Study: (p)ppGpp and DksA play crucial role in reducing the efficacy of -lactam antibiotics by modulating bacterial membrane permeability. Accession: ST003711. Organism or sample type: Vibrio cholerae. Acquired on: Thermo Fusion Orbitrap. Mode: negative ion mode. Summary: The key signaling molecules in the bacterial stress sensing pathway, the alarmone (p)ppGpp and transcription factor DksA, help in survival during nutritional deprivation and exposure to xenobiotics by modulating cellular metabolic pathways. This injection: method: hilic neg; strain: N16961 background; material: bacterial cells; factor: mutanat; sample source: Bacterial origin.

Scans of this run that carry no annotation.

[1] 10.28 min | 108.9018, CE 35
54.4157 1.00
98.2604 0.98
53.0537 0.96
105.6014 0.89
51.1557 0.87
55.8033 0.86
64.5564 0.85
92.1799 0.83

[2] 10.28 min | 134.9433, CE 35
59.0135 1.00
103.9986 0.46
92.0249 0.45
132.8621 0.43
65.0140 0.39

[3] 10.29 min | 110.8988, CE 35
92.5984 1.00
53.3336 0.98
69.6285 0.94
79.8593 0.94
72.3170 0.93
96.8581 0.86
95.6528 0.85
82.3039 0.84

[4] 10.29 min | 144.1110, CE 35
61.9878 1.00
90.9024 0.31
82.9439 0.30
140.8668 0.29
71.0011 0.29
80.9416 0.26

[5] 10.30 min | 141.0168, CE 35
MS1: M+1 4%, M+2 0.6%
59.0135 1.00

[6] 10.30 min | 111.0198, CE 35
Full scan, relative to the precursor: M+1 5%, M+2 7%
111.0194 1.00
64.9122 0.45
59.9567 0.41
79.6454 0.37

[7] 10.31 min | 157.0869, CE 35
59.0135 1.00

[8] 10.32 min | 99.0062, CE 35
60.9926 1.00
59.0133 0.76
53.8223 0.27
83.5591 0.22
80.9549 0.21
80.3377 0.20

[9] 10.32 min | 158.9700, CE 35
59.0135 1.00
60.0168 0.04
61.0176 0.04

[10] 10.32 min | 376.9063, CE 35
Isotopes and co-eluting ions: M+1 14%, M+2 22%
59.0133 1.00
141.0163 0.66
158.0588 0.28
118.1460 0.26
299.8807 0.25
106.0337 0.23
133.9363 0.22

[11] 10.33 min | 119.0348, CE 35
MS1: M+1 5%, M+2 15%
59.0135 1.00

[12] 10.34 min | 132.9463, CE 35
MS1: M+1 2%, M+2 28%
59.0135 1.00
71.0133 0.58
115.0031 0.29
61.4332 0.17
93.8427 0.16
129.4951 0.16
85.4496 0.16
95.1875 0.15
62.6165 0.14
55.5309 0.14

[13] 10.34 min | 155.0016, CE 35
59.0135 1.00

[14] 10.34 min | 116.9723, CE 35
59.0133 1.00
99.9254 0.45
70.9943 0.30
73.0289 0.29

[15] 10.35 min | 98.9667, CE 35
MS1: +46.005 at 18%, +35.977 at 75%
60.9926 1.00
59.0134 0.77
74.4233 0.25
78.6067 0.25
67.0273 0.24
59.5958 0.23
81.4766 0.22
68.4727 0.22

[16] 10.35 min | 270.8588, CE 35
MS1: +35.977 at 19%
59.0134 1.00
149.9847 0.85
128.0867 0.83
150.0101 0.78
221.1792 0.77
168.2195 0.75
262.9641 0.70

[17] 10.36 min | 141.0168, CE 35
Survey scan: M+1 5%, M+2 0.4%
59.0135 1.00

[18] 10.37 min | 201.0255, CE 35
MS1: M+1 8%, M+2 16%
59.0135 1.00
131.5742 0.13
91.2199 0.13
160.7396 0.12
71.5325 0.11
167.4169 0.10
116.9660 0.10
60.9128 0.10
56.3252 0.10
186.2561 0.10
151.6235 0.10
73.3622 0.10
74.5120 0.09

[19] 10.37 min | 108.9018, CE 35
95.4975 1.00
66.2848 0.93
81.5186 0.85
102.6005 0.84
74.5891 0.84
71.4864 0.81
73.0039 0.79
84.6344 0.78
55.8718 0.78
53.0528 0.72

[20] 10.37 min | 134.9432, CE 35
59.0133 1.00
99.9253 0.60
69.0690 0.38
109.1227 0.37
120.0008 0.36

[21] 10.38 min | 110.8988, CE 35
54.7969 1.00
69.3502 0.94
68.8176 0.89
84.8558 0.87

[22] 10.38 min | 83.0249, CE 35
75.2010 1.00
75.1985 0.91
50.2637 0.81

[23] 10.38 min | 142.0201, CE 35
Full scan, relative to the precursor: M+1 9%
59.0135 1.00
60.0167 0.17
78.0676 0.05
109.9337 0.04
112.9007 0.04

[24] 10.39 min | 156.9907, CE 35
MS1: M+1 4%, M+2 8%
59.0135 1.00

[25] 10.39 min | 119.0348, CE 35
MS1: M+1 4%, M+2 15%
59.0135 1.00

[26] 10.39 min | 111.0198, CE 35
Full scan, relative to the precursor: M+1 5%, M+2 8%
111.0197 1.00
51.0496 0.59
58.0899 0.59
54.9044 0.49

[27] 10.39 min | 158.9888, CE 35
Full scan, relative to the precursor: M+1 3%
59.0135 1.00
61.0176 0.05

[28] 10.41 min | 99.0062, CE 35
60.9926 1.00
59.0134 0.85
65.3612 0.25
63.4129 0.23
86.3822 0.23
50.3590 0.23
84.3173 0.22
78.6159 0.22
54.3006 0.22
66.2481 0.22
51.1489 0.21
66.9425 0.20

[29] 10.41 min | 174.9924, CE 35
59.0134 1.00
139.8540 0.28
137.0125 0.22
72.9920 0.19

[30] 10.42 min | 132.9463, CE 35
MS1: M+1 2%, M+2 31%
59.0135 1.00
71.0133 0.48
115.0030 0.44
69.0098 0.16

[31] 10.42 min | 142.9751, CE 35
59.0135 1.00
80.9164 0.06
60.0166 0.03

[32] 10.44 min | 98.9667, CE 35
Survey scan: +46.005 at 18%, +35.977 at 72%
60.9927 1.00
59.0134 0.58
69.0323 0.20
70.0520 0.19
78.0226 0.18

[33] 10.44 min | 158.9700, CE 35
59.0135 1.00
61.0176 0.06

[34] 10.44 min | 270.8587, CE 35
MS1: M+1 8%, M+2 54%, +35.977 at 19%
59.0134 1.00
150.0042 0.82
227.0333 0.55
206.0638 0.53
127.1095 0.52

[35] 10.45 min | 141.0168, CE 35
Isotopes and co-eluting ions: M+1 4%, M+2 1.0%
59.0135 1.00

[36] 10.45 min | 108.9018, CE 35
53.2421 1.00
103.7357 0.99
79.5600 0.95
73.4865 0.92
80.0513 0.91
53.0026 0.89
77.3801 0.88
84.6438 0.84
86.2226 0.84
58.6061 0.81

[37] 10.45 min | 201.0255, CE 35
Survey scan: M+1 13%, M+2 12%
59.0135 1.00
82.8709 0.11
50.2299 0.10
55.2475 0.10
90.9259 0.10
66.4559 0.10
153.6762 0.10
99.6601 0.09
72.5256 0.09
50.4055 0.09
129.4562 0.09
77.3757 0.09

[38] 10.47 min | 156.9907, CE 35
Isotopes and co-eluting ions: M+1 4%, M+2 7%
59.0135 1.00

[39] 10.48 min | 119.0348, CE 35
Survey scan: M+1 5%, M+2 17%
59.0135 1.00

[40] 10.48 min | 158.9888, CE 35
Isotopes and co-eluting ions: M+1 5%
59.0135 1.00
61.0176 0.05
60.0167 0.04

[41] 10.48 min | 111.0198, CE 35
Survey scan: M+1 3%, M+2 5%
111.0195 1.00
71.4948 0.38
51.8745 0.38
84.2402 0.35
80.5482 0.33
51.2592 0.32
58.3741 0.31
98.5807 0.28

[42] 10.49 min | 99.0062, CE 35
60.9926 1.00
59.0133 0.94
95.8891 0.26
85.0440 0.25

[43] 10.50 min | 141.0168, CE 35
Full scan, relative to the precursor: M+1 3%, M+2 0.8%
59.0135 1.00

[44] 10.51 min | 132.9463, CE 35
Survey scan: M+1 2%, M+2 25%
59.0135 1.00
71.0133 0.71
115.0031 0.50
70.8809 0.18

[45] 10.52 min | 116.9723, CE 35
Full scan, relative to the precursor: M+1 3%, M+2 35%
59.0134 1.00
73.0290 0.51
96.0670 0.33
69.9508 0.28
50.9428 0.27

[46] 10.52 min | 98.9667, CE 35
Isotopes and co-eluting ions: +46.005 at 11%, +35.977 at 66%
59.0135 1.00
60.9926 0.86
75.5068 0.23
70.1322 0.22
62.5972 0.21
55.2313 0.20
83.4202 0.20

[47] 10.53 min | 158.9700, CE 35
59.0135 1.00

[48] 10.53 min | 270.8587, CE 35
59.0133 1.00
76.2607 0.73
104.1648 0.73
193.4263 0.72
180.3020 0.72
56.0080 0.68
50.5115 0.66
92.7877 0.65
139.4783 0.65
93.3646 0.65
159.9778 0.64
52.3455 0.63
70.1695 0.61
109.2649 0.61

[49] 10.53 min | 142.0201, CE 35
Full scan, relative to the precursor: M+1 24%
59.0135 1.00
60.0169 0.21
73.0024 0.04
52.0044 0.04

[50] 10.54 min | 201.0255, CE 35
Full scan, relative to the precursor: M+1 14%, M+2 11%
59.0135 1.00
97.4365 0.13
146.5188 0.09
54.4996 0.09
51.4591 0.09
127.4919 0.09
67.6625 0.08
138.2620 0.08
74.8706 0.08
54.9931 0.08

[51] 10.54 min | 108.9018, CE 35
92.1840 1.00
67.0298 1.00
106.6355 0.99
97.7638 0.91
56.2686 0.85
78.9405 0.81

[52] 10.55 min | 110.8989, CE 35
88.8421 1.00
108.7088 0.96
60.2930 0.94
95.7207 0.88
98.8945 0.84

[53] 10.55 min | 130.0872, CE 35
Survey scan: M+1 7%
95.8690 1.00
117.8577 0.96
76.0630 0.96
109.8736 0.95
128.1416 0.92

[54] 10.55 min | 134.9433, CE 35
59.0133 1.00
124.8569 0.50

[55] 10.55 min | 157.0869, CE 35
59.0135 1.00

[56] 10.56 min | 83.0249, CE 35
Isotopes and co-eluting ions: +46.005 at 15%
83.0245 1.00
63.7781 0.79

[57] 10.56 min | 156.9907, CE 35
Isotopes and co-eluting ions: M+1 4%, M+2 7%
59.0135 1.00

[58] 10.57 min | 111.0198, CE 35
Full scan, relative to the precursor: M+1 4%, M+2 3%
111.0195 1.00
81.7693 0.56
66.8057 0.48
70.1082 0.48
76.0424 0.43
51.3876 0.42
83.8291 0.42
54.8306 0.41
75.3709 0.41
51.3636 0.39

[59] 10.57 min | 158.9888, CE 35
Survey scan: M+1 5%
59.0135 1.00
61.0176 0.05

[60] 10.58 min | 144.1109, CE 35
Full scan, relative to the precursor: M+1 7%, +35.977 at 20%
61.9880 1.00
51.0205 0.52
50.0178 0.43

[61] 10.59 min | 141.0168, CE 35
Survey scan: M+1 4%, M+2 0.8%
59.0135 1.00

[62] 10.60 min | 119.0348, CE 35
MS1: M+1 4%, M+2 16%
59.0135 1.00

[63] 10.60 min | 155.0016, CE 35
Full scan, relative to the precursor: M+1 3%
59.0135 1.00

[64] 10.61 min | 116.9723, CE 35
59.0134 1.00
73.0291 0.57
99.9254 0.37
76.9980 0.35
86.9055 0.30
58.0583 0.28
56.0522 0.28

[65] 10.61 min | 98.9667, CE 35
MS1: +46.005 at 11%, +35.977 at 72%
60.9927 1.00
59.0133 0.88
94.6023 0.32
57.9272 0.31
53.0994 0.31
63.1392 0.30
55.3775 0.28
52.5146 0.27

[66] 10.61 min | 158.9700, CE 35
59.0135 1.00
61.0176 0.05
60.0168 0.04

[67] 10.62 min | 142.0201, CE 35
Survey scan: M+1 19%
59.0135 1.00
60.0167 0.23
86.3767 0.05
85.5360 0.05
116.5078 0.05
135.0842 0.05
71.4603 0.04
90.8485 0.04
71.6340 0.04

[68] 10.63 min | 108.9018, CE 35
105.1995 1.00
102.0403 1.00
96.7507 0.95
52.1581 0.94
50.8398 0.92
102.3951 0.87
55.7936 0.86
51.1282 0.86
54.5152 0.85
88.5659 0.85

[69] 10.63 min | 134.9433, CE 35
59.0134 1.00
75.0083 0.44
76.0298 0.39
93.0872 0.37

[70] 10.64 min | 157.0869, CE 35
59.0135 1.00

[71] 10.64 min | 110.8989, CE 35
70.6097 1.00
50.9102 0.99
81.9050 0.96
105.6567 0.95
56.6346 0.92
89.3354 0.92

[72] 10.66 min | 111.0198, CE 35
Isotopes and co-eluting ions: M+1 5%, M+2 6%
111.0193 1.00
73.7244 0.71
106.5559 0.69
68.9122 0.65
62.2892 0.64
58.2850 0.64
55.5193 0.64
63.7341 0.64
96.3922 0.62
56.3605 0.58
54.0917 0.57

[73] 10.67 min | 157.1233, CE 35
59.0135 1.00

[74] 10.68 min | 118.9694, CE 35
59.0135 1.00

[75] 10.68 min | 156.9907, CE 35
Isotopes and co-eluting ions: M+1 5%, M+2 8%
59.0135 1.00

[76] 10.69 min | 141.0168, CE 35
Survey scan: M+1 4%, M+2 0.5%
59.0135 1.00

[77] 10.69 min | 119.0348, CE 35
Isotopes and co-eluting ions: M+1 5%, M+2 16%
59.0135 1.00

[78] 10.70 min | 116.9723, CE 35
59.0134 1.00
73.0291 0.60
99.9252 0.33
74.2652 0.24

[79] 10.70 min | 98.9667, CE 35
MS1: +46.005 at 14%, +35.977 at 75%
60.9926 1.00
59.0134 0.87
73.0459 0.27
61.9778 0.26

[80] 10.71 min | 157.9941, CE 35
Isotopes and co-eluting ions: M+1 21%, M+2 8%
59.0135 1.00
60.0169 0.30
149.9976 0.03

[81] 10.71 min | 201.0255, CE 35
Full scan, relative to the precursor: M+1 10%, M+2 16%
59.0135 1.00
114.9641 0.15
124.0448 0.11
165.9967 0.11

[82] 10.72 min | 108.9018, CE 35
74.7361 1.00
81.2731 0.94
83.3458 0.76
79.0750 0.74
77.0636 0.71
77.3826 0.70
82.6407 0.67

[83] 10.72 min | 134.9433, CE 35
99.9254 1.00
65.0483 0.82
82.0005 0.66

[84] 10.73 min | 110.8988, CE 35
79.8578 1.00
81.2378 0.97
66.7943 0.89
105.5564 0.84
58.2982 0.83
105.8014 0.81
61.7043 0.79
58.5560 0.77

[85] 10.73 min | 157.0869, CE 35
59.0135 1.00

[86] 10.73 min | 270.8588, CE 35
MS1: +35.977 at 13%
59.0134 1.00
138.0870 0.76
67.9035 0.71
66.0491 0.64

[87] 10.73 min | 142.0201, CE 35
59.0135 1.00
60.0168 0.17
57.0424 0.04

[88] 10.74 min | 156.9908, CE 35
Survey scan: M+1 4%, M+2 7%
59.0135 1.00

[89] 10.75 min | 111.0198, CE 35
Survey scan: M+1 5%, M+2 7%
111.0194 1.00
85.9455 0.36
107.1329 0.33
62.9891 0.30

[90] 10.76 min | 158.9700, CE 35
59.0135 1.00
61.0177 0.03

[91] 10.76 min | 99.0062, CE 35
60.9928 1.00
59.0133 0.82
60.0746 0.20
53.0600 0.19
